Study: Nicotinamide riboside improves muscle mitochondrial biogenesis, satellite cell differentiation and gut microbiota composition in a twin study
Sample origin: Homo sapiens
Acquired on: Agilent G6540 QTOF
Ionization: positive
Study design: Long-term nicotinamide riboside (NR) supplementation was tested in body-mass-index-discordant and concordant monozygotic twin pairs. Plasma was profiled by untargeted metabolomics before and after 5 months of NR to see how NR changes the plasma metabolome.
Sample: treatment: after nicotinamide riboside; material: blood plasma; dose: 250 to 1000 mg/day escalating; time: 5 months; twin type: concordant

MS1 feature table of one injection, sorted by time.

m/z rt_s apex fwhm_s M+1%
128.080 264 4.0e2 4 -
90.935 264 3.8e2 13 -
151.096 265 2.3e3 51 -
222.112 265 8.2e2 14 -
96.922 265 5.2e2 7 -
156.113 265 8.3e2 12 -
428.382 265 5.1e2 22 -
272.232 265 5.0e2 4 -
188.137 266 7.9e2 4 -
276.195 266 7.3e2 13 -
380.257 266 5.5e2 7 -
453.398 266 5.3e2 18 -
282.278 266 4.9e2 11 -
378.322 266 4.2e2 7 -
149.024 266 4.0e2 10 -
295.211 266 3.8e2 14 -
157.170 266 4.3e2 5 -
279.160 267 4.1e2 7 -
103.955 268 1.9e3 49 -
256.175 268 6.2e2 6 -
208.134 268 5.7e2 24 -
358.094 268 4.6e2 7 -
212.144 268 8.9e2 7 -
425.366 268 6.4e2 18 -
385.351 268 4.2e2 9 -
435.322 268 4.2e2 14 -
263.139 269 1.4e3 3 -
239.150 269 1.1e3 11 -
141.065 270 4.3e2 2 -
601.466 270 3.8e2 6 -
312.327 271 5.4e2 9 -
251.185 271 5.4e2 14 -
289.294 271 4.3e2 8 -
300.203 271 4.1e2 6 -
243.206 271 4.0e2 13 -
225.159 271 3.8e2 5 -
160.036 271 6.8e2 3 -
469.430 271 6.3e2 4 -
312.324 271 5.8e2 5 -
322.285 271 5.3e2 20 -
213.195 271 4.7e2 7 -
145.984 271 4.7e2 10 -
131.162 271 4.4e2 4 -
440.387 271 3.9e2 5 -
244.191 272 9.9e2 10 -
69.069 272 8.9e2 2 -
794.549 272 8.7e2 5 52
408.180 272 7.1e2 5 -
227.154 272 5.7e2 9 -
257.222 272 4.2e2 12 -
645.403 272 4.2e2 2 -
358.089 272 3.8e2 2 -
428.335 273 8.9e2 4 -
336.315 273 8.0e2 16 -
424.198 273 5.2e2 2 -
408.176 273 4.8e2 7 -
394.167 274 6.6e2 9 -
227.175 274 7.9e2 11 -
272.232 274 5.6e2 9 -
430.160 274 5.3e2 10 -
209.136 274 4.5e2 9 -
129.102 276 9.0e2 8 -
80.948 276 7.5e2 9 -
210.158 276 5.9e2 9 -
256.177 276 5.6e2 4 -
239.152 276 5.6e2 7 -
262.253 276 4.9e2 12 -
114.055 276 1.2e3 6 -
212.146 276 8.2e2 7 -
358.091 276 4.1e2 6 -
364.305 276 4.0e2 6 -
285.298 276 3.9e2 9 -
109.076 277 6.1e2 3 -
381.341 277 5.7e2 12 -
125.072 277 5.3e2 6 -
225.126 277 3.8e2 4 -
382.379 277 1.0e3 7 -
308.294 277 1.0e3 7 -
142.096 277 8.6e2 6 -
375.099 277 7.2e2 4 -
130.050 277 7.2e2 2 -
210.162 277 5.9e2 8 -
513.417 277 5.2e2 7 -
162.124 277 4.3e2 10 -
213.197 277 4.1e2 8 -
175.144 278 9.7e2 7 -
395.357 278 8.8e2 25 -
180.049 278 7.3e2 11 -
359.126 278 4.8e2 6 -
157.170 278 3.9e2 7 -
158.067 279 1.3e3 14 -
241.155 279 1.1e3 12 23
312.326 279 6.3e2 5 -
237.168 279 6.1e2 6 -
672.526 279 4.1e2 8 -
224.128 279 1.5e3 13 -
80.948 279 1.2e3 2 -
226.162 279 8.2e2 3 -
145.099 279 7.9e2 9 -
707.490 279 7.3e2 7 -
104.070 279 5.2e2 7 -
413.263 280 7.4e2 4 -
223.155 280 5.6e2 2 -
89.059 280 4.6e2 6 -
250.177 280 8.1e2 4 -
316.321 280 5.1e2 19 -
203.063 280 4.3e2 23 -
160.037 281 4.2e2 10 -
443.333 282 1.2e3 9 -
355.282 282 1.1e3 12 -
1348.735 282 1.1e3 5 -
1416.725 282 1.0e3 4 -
1280.751 282 9.8e2 6 -
457.348 282 8.2e2 4 -
1451.727 282 6.6e2 10 -
1009.303 282 5.8e2 9 -
487.359 282 8.1e2 9 -
1587.696 282 7.7e2 9 -
1417.228 282 4.6e2 9 -
668.865 282 4.1e2 6 -
1383.738 283 9.9e2 9 -
804.842 283 7.5e2 8 -
1112.788 283 4.5e2 11 -
132.003 283 2.2e3 6 -
304.101 283 1.6e3 4 -
364.929 283 7.4e2 3 -
1111.287 283 5.6e2 9 -
531.383 283 5.4e2 4 -
873.328 283 5.3e2 3 -
1248.760 283 4.2e2 5 -
619.436 283 4.0e2 4 -
1519.712 284 7.0e2 9 -
369.295 284 5.8e2 4 -
341.266 284 5.5e2 16 -
54.924 284 5.4e2 7 -
444.334 284 5.3e2 4 -
1180.766 284 3.8e2 9 -
140.068 285 1.7e3 10 -
363.929 285 1.1e3 7 -
399.308 285 1.0e3 9 -
975.313 285 6.2e2 9 -
65.603 285 5.4e2 7 -
92.980 285 4.1e2 5 -
1043.801 285 9.7e2 9 -
55.076 285 6.2e2 6 -
1485.220 285 5.8e2 10 -
473.343 285 5.2e2 7 -
1349.241 285 5.2e2 9 -
1145.282 285 4.5e2 9 -
65.607 285 4.4e2 6 -
772.855 285 4.0e2 10 -
1076.792 286 1.2e3 10 27
1247.763 286 8.8e2 11 -
907.825 286 8.2e2 10 54
413.325 286 7.7e2 10 -
1315.253 286 7.6e2 7 167
457.351 286 6.1e2 5 -
261.131 286 5.2e2 7 -
531.389 286 4.7e2 4 -
102.227 286 3.9e2 5 -
429.320 287 8.0e2 9 -
1213.271 287 6.9e2 9 -
1587.206 287 5.9e2 4 -
1451.236 287 5.6e2 3 -
273.168 287 4.5e2 6 -
1586.697 287 2.1e3 10 -
1008.806 287 1.6e3 9 -
217.105 287 1.4e3 13 -
1144.783 287 1.2e3 9 -
940.821 287 1.1e3 9 -
1484.715 287 1.0e3 9 -
1416.738 287 9.8e2 4 -
385.292 287 9.3e2 7 -
975.814 287 9.2e2 10 -
1552.706 287 8.0e2 9 54
1519.215 287 7.2e2 5 -
771.856 287 6.3e2 6 -
369.299 287 5.4e2 8 -
1281.255 287 5.3e2 9 -
1553.200 287 5.1e2 8 -
1077.301 287 4.7e2 6 69
482.408 288 1.9e3 4 -
1212.767 288 1.2e3 9 -
839.839 288 9.0e2 12 -
1383.250 288 7.3e2 3 -
1247.266 288 6.7e2 6 -
872.831 288 9.8e2 10 -
1111.793 288 9.6e2 12 -
1179.279 288 5.3e2 9 192
1520.718 288 4.1e2 7 -
245.136 288 3.9e2 6 -
173.079 289 1.8e3 18 -
204.124 289 5.3e2 8 -
432.915 289 4.4e2 3 -
359.126 289 4.1e2 4 -
1445.713 289 4.1e2 2 -
584.469 289 3.9e2 9 -
1139.774 290 5.6e2 4 -
948.810 290 5.1e2 10 -
600.473 290 4.9e2 7 -
1440.699 290 4.6e2 6 -
114.054 290 4.5e2 6 -
1372.701 290 4.3e2 3 -
1105.781 290 4.0e2 4 -
1032.771 290 9.5e2 9 -
1236.730 290 7.5e2 9 -
1168.747 290 5.9e2 9 56
744.852 290 5.4e2 8 -
266.223 290 4.9e2 27 -
1288.749 290 4.7e2 7 -
255.099 291 1.2e3 4 -
1100.760 291 6.3e2 9 -
1152.780 291 5.4e2 7 -
541.452 291 5.3e2 8 -
1508.689 291 4.6e2 6 -
830.808 291 4.6e2 11 -
363.307 291 4.6e2 6 -
361.323 291 4.5e2 3 -
251.135 291 4.3e2 4 -
1220.756 291 4.3e2 6 -
1576.667 291 4.2e2 6 -
146.980 291 2.2e3 15 -
608.875 291 1.4e3 10 -
828.809 291 9.5e2 11 -
540.886 291 8.1e2 9 -
964.784 291 6.9e2 9 -
1304.717 291 5.7e2 6 -
126.103 291 5.5e2 5 -
166.086 291 5.5e2 6 -
1016.794 291 5.2e2 6 -
1084.789 291 4.5e2 9 -
685.436 291 4.2e2 10 -
527.435 292 8.1e2 27 45
540.891 292 8.0e2 13 -
571.461 292 6.8e2 26 -
212.145 292 6.0e2 11 -
210.161 292 5.5e2 7 -
395.357 292 4.9e2 6 -
295.214 292 4.8e2 9 -
104.053 293 9.2e2 3 -
615.485 293 5.5e2 9 -
941.879 293 5.0e2 3 -
308.291 293 4.5e2 5 -
557.444 293 3.9e2 13 -
1145.839 293 3.8e2 2 -
194.022 293 1.4e3 4 -
133.031 293 1.2e3 2 -
329.997 293 1.2e3 2 -
601.945 293 1.0e3 3 -
805.907 293 7.9e2 2 -
406.328 293 7.8e2 19 -
533.958 293 7.5e2 3 -
669.933 293 7.5e2 2 -
873.892 293 7.2e2 2 -
174.125 293 5.1e2 3 -
295.209 293 3.8e2 6 -
540.447 294 1.1e3 50 -
896.796 294 7.8e2 12 -
414.268 294 5.9e2 9 -
145.985 294 5.8e2 7 -
409.371 294 5.1e2 32 -
513.419 294 4.8e2 8 -
156.112 294 4.5e2 15 -
141.102 294 3.9e2 9 -
144.102 294 1.3e3 4 -
760.821 294 9.8e2 12 -
490.869 294 5.4e2 11 -
628.498 294 4.8e2 18 -
195.186 294 4.6e2 12 -
391.339 294 4.4e2 7 -
250.179 295 1.1e3 11 -
352.897 295 9.9e2 11 -
658.508 295 6.4e2 10 -
203.062 295 5.0e2 10 -
450.318 295 4.8e2 15 -
692.835 296 1.1e3 10 -
453.400 296 6.6e2 4 -
676.863 296 5.3e2 12 -
322.283 296 5.1e2 6 -
226.162 296 4.8e2 4 -
399.306 296 4.5e2 10 -
898.795 296 4.4e2 6 -
762.823 296 4.0e2 10 -
216.923 296 1.8e3 10 -
420.885 296 1.2e3 10 -
488.872 296 1.1e3 10 -
143.116 296 7.6e2 10 -
227.175 296 7.2e2 19 -
223.153 296 6.3e2 7 -
682.803 296 4.3e2 8 -
218.920 297 1.2e3 5 -
556.860 297 9.9e2 11 -
382.378 297 9.1e2 11 -
624.846 297 8.9e2 12 -
105.954 297 8.3e2 13 -
109.076 297 6.6e2 13 -
208.133 297 6.1e2 12 -
541.448 297 4.8e2 10 -
472.901 297 4.4e2 4 -
103.955 298 1.8e3 13 -
243.287 298 7.1e2 20 -
230.160 298 6.7e2 5 -
694.834 298 5.6e2 10 -
558.856 298 5.6e2 10 -
333.300 298 4.2e2 6 -
131.163 298 3.8e2 4 -
265.114 298 7.1e2 3 -
707.489 298 5.5e2 10 -
425.365 298 4.5e2 9 -
413.266 299 1.1e3 13 -
175.108 299 1.0e3 6 -
239.148 299 7.8e2 20 -
377.325 299 6.8e2 18 -
174.124 299 6.0e2 16 -
336.312 299 5.2e2 13 -
818.774 299 5.2e2 7 -
311.311 299 4.7e2 3 -
160.096 299 9.8e2 4 -
284.909 299 6.7e2 9 -
157.132 299 4.9e2 6 -
312.325 299 3.8e2 16 -
408.368 300 1.3e3 33 -
284.295 300 1.0e3 27 -
226.159 300 7.9e2 32 -
559.517 300 4.9e2 20 -
584.469 301 7.3e2 16 -
395.355 301 6.7e2 9 -
237.232 301 7.8e2 8 -
215.138 301 5.6e2 7 -
234.982 302 1.5e3 3 -
470.997 302 7.7e2 3 -
538.984 302 6.6e2 3 -
322.286 302 5.5e2 6 -
181.169 302 4.3e2 7 -
381.027 302 1.2e3 2 -
396.039 302 8.1e2 3 -
326.992 302 7.3e2 3 -
1163.049 302 7.3e2 2 -
125.032 302 6.7e2 7 -
424.993 302 6.1e2 2 -
560.968 302 4.5e2 3 -
259.005 303 2.3e3 3 -
496.421 303 1.3e3 131 -
460.968 303 6.9e2 3 -
272.956 303 4.6e2 3 -
348.974 304 1.1e3 5 -
439.383 304 7.9e2 9 -
702.534 304 4.6e2 8 -
130.159 304 1.9e3 25 -
270.958 304 1.5e3 5 -
158.067 304 5.6e2 9 -
145.097 304 5.3e2 9 -
707.491 305 5.8e2 2 -
430.912 305 5.6e2 9 -
145.075 305 4.9e2 6 -
195.185 305 3.8e2 5 -
180.049 305 2.0e3 5 -
468.389 305 1.5e3 73 -
209.138 305 6.7e2 13 -
435.320 305 6.3e2 8 -
615.487 305 5.1e2 8 -
242.157 305 5.0e2 6 -
157.134 305 4.7e2 2 -
407.335 305 4.2e2 7 -
384.347 305 4.0e2 10 -
237.166 305 3.8e2 4 -
140.068 307 2.2e3 4 -
298.024 307 1.5e3 3 -
55.054 307 1.3e3 4 -
391.284 307 1.0e3 15 -
363.308 307 4.6e2 9 -
130.085 307 6.5e2 4 -
362.922 307 5.1e2 5 -
228.022 308 1.7e3 3 -
294.939 308 1.1e3 12 -
217.993 308 1.0e3 2 -
200.068 308 9.5e2 2 -
103.039 308 9.0e2 4 -
363.996 308 8.2e2 2 -
193.141 308 7.2e2 9 -
125.021 308 6.6e2 2 -
644.493 308 5.2e2 23 -
162.676 308 4.9e2 4 -
431.985 308 4.6e2 3 -
60.080 309 1.6e3 3 -
433.053 309 1.1e3 2 -
501.198 309 5.9e2 4 -
778.514 309 5.3e2 3 -
157.170 309 4.6e2 15 -
408.178 309 4.5e2 4 -
154.027 309 2.0e3 2 -
430.162 309 1.9e3 4 35
359.124 309 1.1e3 6 30
196.127 309 5.2e2 6 -
453.398 309 5.0e2 13 -
599.234 309 4.8e2 5 -
215.138 310 7.9e2 9 -
469.393 310 6.5e2 15 -
380.337 310 1.3e3 35 -
168.063 310 8.2e2 4 -
